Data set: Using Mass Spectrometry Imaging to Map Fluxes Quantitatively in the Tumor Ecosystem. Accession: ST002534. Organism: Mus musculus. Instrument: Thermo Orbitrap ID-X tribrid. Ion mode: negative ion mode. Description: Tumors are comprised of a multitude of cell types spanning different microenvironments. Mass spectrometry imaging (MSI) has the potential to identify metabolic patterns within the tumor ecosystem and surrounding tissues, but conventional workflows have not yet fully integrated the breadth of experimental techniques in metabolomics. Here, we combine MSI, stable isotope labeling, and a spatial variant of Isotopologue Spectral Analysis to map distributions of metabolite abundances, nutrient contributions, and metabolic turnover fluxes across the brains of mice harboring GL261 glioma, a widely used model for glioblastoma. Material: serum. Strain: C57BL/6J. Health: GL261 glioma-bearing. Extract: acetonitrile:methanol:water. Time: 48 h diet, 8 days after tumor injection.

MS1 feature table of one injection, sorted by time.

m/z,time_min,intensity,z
648.824,12.56,4.7e3,-
754.841,12.56,4.2e3,-
336.846,12.56,3.4e3,-
556.852,12.56,3.0e3,-
174.961,12.60,2.9e4,-
118.993,12.60,6.6e3,-
567.886,12.60,4.2e3,-
161.045,12.60,3.2e3,-
92.036,12.60,3.0e3,-
162.986,12.60,2.6e3,-
130.061,12.60,2.6e3,-
256.237,12.63,7.8e4,-
196.942,12.63,2.9e3,-
608.899,12.63,2.6e3,-
149.061,12.63,2.5e3,-
83.025,12.67,1.4e4,-
116.073,12.67,6.6e3,-
224.985,12.67,5.0e3,-
91.040,12.67,4.7e3,-
78.960,12.71,1.6e4,-
317.860,12.71,1.3e4,-
782.886,12.71,3.7e3,-
103.042,12.71,2.6e3,-
760.904,12.74,1.5e4,-
94.993,12.74,8.8e3,-
156.943,12.74,8.8e3,-
124.041,12.74,3.0e3,-
372.891,12.78,9.0e3,1
584.939,12.78,7.3e3,-
274.884,12.78,6.6e3,-
230.914,12.78,5.1e3,-
255.226,12.78,4.1e3,-
326.848,12.78,4.0e3,-
101.061,12.78,3.2e3,-
806.831,12.78,3.1e3,-
96.970,12.78,2.9e3,-
472.863,12.78,2.5e3,-
92.035,12.82,1.3e5,-
87.009,12.82,1.0e4,-
326.869,12.82,2.8e3,-
